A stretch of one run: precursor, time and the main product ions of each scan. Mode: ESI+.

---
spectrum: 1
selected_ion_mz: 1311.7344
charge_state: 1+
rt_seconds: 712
msms:
  410.137: 120
  412.156: 517
  412.283: 81
  430.166: 192
  440.185: 83
  453.181: 77
  465.127: 109
  482.201: 58
  483.208: 115
  484.212: 581
  485.220: 99
  501.216: 231
  502.221: 341
  525.239: 260
  607.242: 82
  697.313: 150
  708.302: 61
  769.382: 152
  823.428: 91
  841.438: 478
  842.438: 113
  869.473: 123
  882.449: 74
  883.540: 126
  894.480: 170
  895.478: 78
  912.490: 999
  913.494: 366

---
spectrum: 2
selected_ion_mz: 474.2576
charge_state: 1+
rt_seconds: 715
msms:
  72.988: 53
  147.167: 61
  167.873: 52
  229.068: 272
  273.057: 273
  372.686: 52
  430.234: 64
  474.258: 999

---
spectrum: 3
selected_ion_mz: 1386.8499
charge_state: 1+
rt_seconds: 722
msms:
  410.143: 61
  412.155: 324
  412.284: 46
  413.158: 22
  428.153: 52
  430.167: 116
  440.186: 59
  453.181: 59
  465.131: 52
  483.207: 57
  484.212: 373
  485.221: 71
  501.215: 162
  502.224: 295
  525.238: 164
  607.247: 48
  609.290: 47
  625.258: 24
  679.302: 51
  697.309: 114
  769.379: 134
  823.424: 70
  841.439: 273
  842.444: 63
  869.470: 127
  894.479: 59
  912.491: 999
  913.492: 241

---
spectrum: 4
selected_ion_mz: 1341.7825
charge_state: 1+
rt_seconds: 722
msms:
  410.139: 72
  412.155: 297
  413.159: 33
  428.150: 37
  430.166: 119
  440.187: 55
  453.183: 37
  465.130: 64
  483.206: 65
  484.213: 381
  485.219: 54
  501.215: 192
  502.223: 275
  525.239: 138
  596.252: 36
  607.242: 52
  609.297: 52
  679.300: 48
  697.311: 120
  769.383: 117
  797.415: 39
  823.431: 57
  841.440: 363
  842.443: 87
  869.471: 122
  894.479: 104
  912.490: 999
  913.493: 250

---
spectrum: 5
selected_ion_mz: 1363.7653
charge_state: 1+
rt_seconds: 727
msms:
  236.089: 64
  380.218: 52
  410.139: 58
  412.156: 312
  412.281: 55
  430.166: 118
  440.187: 64
  453.182: 50
  465.131: 67
  483.206: 56
  484.213: 387
  485.219: 56
  501.216: 99
  502.223: 277
  525.240: 151
  607.243: 63
  609.297: 56
  679.300: 47
  697.311: 134
  769.383: 152
  797.415: 57
  823.430: 64
  841.440: 234
  842.444: 49
  869.471: 106
  912.491: 202
  935.480: 78
  1363.765: 999

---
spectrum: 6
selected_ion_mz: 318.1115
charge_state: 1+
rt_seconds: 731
msms:
  60.045: 61
  84.959: 29
  211.064: 24
  229.075: 46
  236.057: 49
  254.069: 127
  272.080: 999
  272.854: 24
  272.903: 24
  273.082: 58
  277.085: 85
  290.090: 308
  291.094: 20
  295.096: 367
  296.098: 23
  313.106: 54
  318.113: 100

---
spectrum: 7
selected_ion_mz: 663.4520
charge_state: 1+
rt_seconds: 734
msms:
  57.070: 224
  327.076: 285
  328.082: 28
  383.139: 682
  384.142: 36
  414.394: 28
  439.201: 999
  440.205: 180
  495.264: 911
  496.272: 189
  551.330: 193
  552.332: 36
  607.389: 122
  657.426: 23
  663.453: 27

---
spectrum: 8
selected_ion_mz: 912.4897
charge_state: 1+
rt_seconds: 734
msms:
  288.051: 77
  408.124: 162
  410.139: 272
  412.155: 901
  412.281: 64
  413.162: 157
  428.150: 63
  430.166: 324
  431.169: 57
  440.187: 87
  442.201: 82
  453.178: 71
  465.130: 176
  483.204: 57
  484.213: 999
  485.216: 201
  501.218: 346
  502.223: 733
  503.231: 74
  525.239: 325
  607.245: 79
  609.294: 80
  697.310: 228
  769.379: 233
  841.441: 463
  842.446: 186
  869.470: 193
  912.495: 413

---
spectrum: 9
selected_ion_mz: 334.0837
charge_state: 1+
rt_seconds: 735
msms:
  158.973: 136
  176.984: 80
  181.989: 28
  224.036: 32
  252.030: 92
  257.080: 31
  270.042: 839
  271.044: 61
  287.055: 59
  288.052: 934
  289.055: 64
  292.061: 26
  293.057: 999
  294.061: 97
  310.070: 20
  311.068: 275
  312.071: 24
  334.084: 408

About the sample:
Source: Alternaria
Mass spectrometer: Q Exactive
Preparation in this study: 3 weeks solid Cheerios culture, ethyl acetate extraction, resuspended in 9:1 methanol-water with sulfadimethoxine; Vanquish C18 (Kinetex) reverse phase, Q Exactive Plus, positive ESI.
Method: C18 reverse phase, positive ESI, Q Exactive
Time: 3 weeks
Material: fungal culture extract
Extract: ethyl acetate
Study: Chemical and Genetic Fungal Diversity
Tags: LCMS, ALTERNARIA
